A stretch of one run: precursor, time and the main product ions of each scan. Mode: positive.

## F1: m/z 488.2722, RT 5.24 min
strong (>30%): 119.093 135.088
medium (5-30%): 107.092 229.161 129.061 120.097 91.062 147.071
weak (<5%): 74.065

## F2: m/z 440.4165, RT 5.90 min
strong (>30%): 340.326 283.269 440.416 341.330
medium (5-30%): 300.294 284.274 102.097 301.297 85.072
weak (<5%): 384.350 342.335 123.122 124.130

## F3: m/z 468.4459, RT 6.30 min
strong (>30%): 368.359 311.298 468.446 369.361
medium (5-30%): 283.181 89.066 133.093 312.306 177.118 328.326 102.096 311.263 284.183
weak (<5%): 329.330

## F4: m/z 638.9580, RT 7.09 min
strong (>30%): 175.138 117.097 233.177
medium (5-30%): 291.221 313.203 447.291 99.085

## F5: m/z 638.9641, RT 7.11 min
strong (>30%): 117.096 175.136 233.180 255.163 313.206 81.037

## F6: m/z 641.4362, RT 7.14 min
strong (>30%): 641.440
medium (5-30%): 117.096 175.134
weak (<5%): 215.149 176.139

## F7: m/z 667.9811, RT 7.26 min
strong (>30%): 117.096 175.140 622.028 233.176 313.199 545.359
medium (5-30%): 229.159 255.155

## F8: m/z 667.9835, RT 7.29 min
strong (>30%): 175.138 117.096 233.176 440.252
medium (5-30%): 229.156 429.286 622.038

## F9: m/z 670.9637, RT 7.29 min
strong (>30%): 670.960
medium (5-30%): 117.096 175.136 186.130 229.160 447.303
weak (<5%): 669.460 176.141 371.243

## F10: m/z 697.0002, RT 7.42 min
strong (>30%): 117.096 175.135 233.180 389.252

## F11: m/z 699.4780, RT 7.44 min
strong (>30%): 699.481
medium (5-30%): 117.096 175.138
weak (<5%): 389.256 233.176 331.209 371.241 255.161

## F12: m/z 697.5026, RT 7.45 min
strong (>30%): 117.097 175.137 233.176
medium (5-30%): 389.254 291.216 487.326 563.381 176.139

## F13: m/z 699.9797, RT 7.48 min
strong (>30%): 699.980
medium (5-30%): 698.477 175.138 117.097
weak (<5%): 313.203 505.345 621.414 447.289 186.126 389.249 680.460

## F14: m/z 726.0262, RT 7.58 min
strong (>30%): 117.095 175.136 233.178 186.129
medium (5-30%): 389.252

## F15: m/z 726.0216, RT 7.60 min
strong (>30%): 117.095 175.137 233.182
medium (5-30%): 186.127 255.156 563.376 505.337 313.202 81.035 389.249 87.050 176.137

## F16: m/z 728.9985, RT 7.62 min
strong (>30%): 729.002
medium (5-30%): 117.097 175.138
weak (<5%): 233.179 186.128 727.479 389.247 215.148 685.432 563.369 118.097 313.198 176.143 244.170

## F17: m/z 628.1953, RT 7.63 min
strong (>30%): 355.072 223.067 299.064 285.013 356.073
medium (5-30%): 359.030 225.047 371.103 357.070 300.066 224.068 281.053 286.013 429.090

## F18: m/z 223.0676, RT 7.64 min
strong (>30%): 209.014 207.035
medium (5-30%): 210.018 191.006

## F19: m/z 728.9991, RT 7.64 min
strong (>30%): 729.000
medium (5-30%): 117.095 727.488 175.138 233.178
weak (<5%): 186.129 157.108 371.247 447.292 505.329 389.252 255.163 291.218 197.116

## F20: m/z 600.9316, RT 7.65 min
strong (>30%): 157.130 371.224

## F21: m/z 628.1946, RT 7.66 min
strong (>30%): 355.072 223.067 299.064 285.013 356.073
medium (5-30%): 225.047 359.030 371.103 357.069 300.064 281.054 286.013 429.091 224.067

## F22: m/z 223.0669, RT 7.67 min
strong (>30%): 209.015 191.005 207.040
medium (5-30%): 210.013

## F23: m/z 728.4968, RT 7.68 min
strong (>30%): 728.496
medium (5-30%): 117.096 175.137
weak (<5%): 447.300 115.082 389.254 679.455 244.168 487.329 186.129 157.106

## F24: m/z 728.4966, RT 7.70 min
strong (>30%): 728.499
medium (5-30%): 117.093 233.177 175.138 215.153
weak (<5%): 186.128 115.080 390.251 685.431 331.205 621.433

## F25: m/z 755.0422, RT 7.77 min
strong (>30%): 711.384 117.096 175.136 233.178 710.385 712.380 186.129
medium (5-30%): 344.180 255.157 588.303 234.182 291.218 195.003 389.258

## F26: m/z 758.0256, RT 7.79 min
strong (>30%): 758.021
medium (5-30%): 117.095 175.136 186.128
weak (<5%): 233.180 157.109 313.199 756.507 563.383 487.323 429.286 371.238 291.225 447.290

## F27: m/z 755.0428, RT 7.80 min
strong (>30%): 117.096 175.137 711.387
medium (5-30%): 233.178 291.217 710.398 712.386 186.127 313.200 215.148 447.294 234.180 737.502 81.040

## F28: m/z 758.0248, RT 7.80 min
strong (>30%): 758.021
medium (5-30%): 117.096 175.138 756.510 233.178
weak (<5%): 186.129 313.200 389.249 447.294 215.149 176.143 344.182 291.225 81.036

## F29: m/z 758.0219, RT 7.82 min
strong (>30%): 758.022
medium (5-30%): 756.516 117.095 175.137
weak (<5%): 233.177 389.253 157.108 81.037 447.292 313.206 737.496 215.150 371.246 186.128

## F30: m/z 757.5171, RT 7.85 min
strong (>30%): 757.520
medium (5-30%): 117.096 175.137 233.179
weak (<5%): 115.079 447.296 389.257 313.203 195.003 679.461 487.322 713.384 505.339 621.417

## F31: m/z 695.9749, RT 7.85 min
strong (>30%): 87.050 675.454 203.132 693.460

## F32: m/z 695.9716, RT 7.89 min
strong (>30%): 87.050 203.128 693.464
medium (5-30%): 175.138

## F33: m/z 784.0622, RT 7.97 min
strong (>30%): 117.095 175.137 233.179 186.128 115.081
medium (5-30%): 291.218 157.110 429.279 118.099 505.338 244.169 313.200 487.329 331.207

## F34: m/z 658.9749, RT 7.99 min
strong (>30%): 157.123 245.121

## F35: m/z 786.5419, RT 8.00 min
strong (>30%): 786.540
medium (5-30%): 117.096 175.138 233.179
weak (<5%): 186.130 313.200 389.254 215.147 255.157 118.100 157.107 331.214 545.365 563.370

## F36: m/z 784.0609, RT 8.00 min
strong (>30%): 117.096 175.137 233.179
medium (5-30%): 186.128 291.218 505.336 215.148 157.123 81.040 621.423

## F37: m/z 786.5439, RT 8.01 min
strong (>30%): 786.542
medium (5-30%): 175.138 117.095
weak (<5%): 233.178 186.129 389.252 291.223 313.199 505.332 215.147 115.080 99.087 621.429 87.051

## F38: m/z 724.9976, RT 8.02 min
strong (>30%): 87.050 203.130 704.472

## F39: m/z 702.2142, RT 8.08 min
strong (>30%): 355.072 299.064 223.067 359.031 356.072 285.013
medium (5-30%): 371.104 429.091 225.046 357.069 300.065 360.032 281.055 297.086

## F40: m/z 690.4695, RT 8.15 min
strong (>30%): 690.474
medium (5-30%): 687.480 157.127 687.136 686.801 687.808
weak (<5%): 81.035 115.081 99.084 206.144

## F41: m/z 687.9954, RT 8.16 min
strong (>30%): 157.127 99.087 117.098 215.152 686.122

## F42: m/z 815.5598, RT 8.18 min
strong (>30%): 815.563
medium (5-30%): 117.095 186.127 175.136
weak (<5%): 233.179 313.207 429.279 115.080 99.086 157.107 291.218 118.098 215.148 603.422

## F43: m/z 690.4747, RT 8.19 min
strong (>30%): 690.474
medium (5-30%): 687.137 687.474 157.128 687.806 686.806 429.282

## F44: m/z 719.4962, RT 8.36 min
strong (>30%): 719.495
medium (5-30%): 157.126 495.267 551.335 99.086 607.390

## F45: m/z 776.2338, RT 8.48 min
strong (>30%): 355.072 299.065 359.031 371.103 223.067
medium (5-30%): 356.073 285.012 357.071 429.091 225.047 300.064 360.031 372.105 281.053

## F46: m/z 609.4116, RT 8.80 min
strong (>30%): 609.415
medium (5-30%): 117.096 313.201 389.250 175.135

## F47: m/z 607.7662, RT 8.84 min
strong (>30%): 605.415 604.413 233.178 117.097 313.200

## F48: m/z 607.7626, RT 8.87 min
strong (>30%): 605.423 117.096 175.137 438.293 371.241

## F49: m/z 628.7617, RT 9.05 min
strong (>30%): 628.761
medium (5-30%): 355.074 356.072 299.065 117.095 625.329 371.250 81.037 223.067 445.290
weak (<5%): 389.265

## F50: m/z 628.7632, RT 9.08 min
strong (>30%): 628.759
medium (5-30%): 117.095 355.073 175.138 299.064
weak (<5%): 429.282 233.175 389.253 186.131 409.268 331.209

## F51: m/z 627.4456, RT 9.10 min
strong (>30%): 624.040 355.074 175.135
medium (5-30%): 285.013 299.069 542.009 117.096 487.316 625.027 233.185

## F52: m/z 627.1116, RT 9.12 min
strong (>30%): 624.032 355.072 175.139
medium (5-30%): 186.129 233.177 223.067 285.017 117.095 625.041

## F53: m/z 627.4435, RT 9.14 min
strong (>30%): 624.040 175.135 117.095 355.070
medium (5-30%): 233.184 255.162 313.204 186.129 285.014 299.067 390.258 356.072 447.294 625.540

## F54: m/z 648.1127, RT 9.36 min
strong (>30%): 648.111
medium (5-30%): 608.423 175.138 115.081 646.433 117.095 609.426 215.147 90.983 273.191

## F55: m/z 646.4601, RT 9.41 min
strong (>30%): 117.096 175.138 233.178 608.424 176.068 429.277 447.284

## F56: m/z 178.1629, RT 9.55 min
strong (>30%): 149.124 178.163
medium (5-30%): 148.117 134.101
weak (<5%): 135.109 150.129

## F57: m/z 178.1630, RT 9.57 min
strong (>30%): 149.124 178.164
medium (5-30%): 148.116 150.127 134.102 135.110
weak (<5%): 136.117

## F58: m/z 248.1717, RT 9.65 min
strong (>30%): 124.091 148.092
medium (5-30%): 165.118 125.095 83.067 107.065
weak (<5%): 149.094 189.118 166.122

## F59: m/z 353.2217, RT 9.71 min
strong (>30%): 230.144 148.091
medium (5-30%): 124.092 231.146 254.145 90.980 213.114
weak (<5%): 189.122

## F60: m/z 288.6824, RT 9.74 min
strong (>30%): 110.076 178.137 124.091 223.160
medium (5-30%): 165.117 116.075 148.091 166.101 251.150 111.080 86.103 179.141 83.067 93.051

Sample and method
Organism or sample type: Staphylococcus aureus
Instrument: maXis
Preparation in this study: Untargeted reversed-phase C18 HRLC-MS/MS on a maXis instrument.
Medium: RPMI
Method: RP-C18 untargeted LC-MS/MS, maXis
Title: UCSD U01 iARM Set01 COM01 RPMI Metabolomics Untargeted RP-C18
Tags: UCSD U01
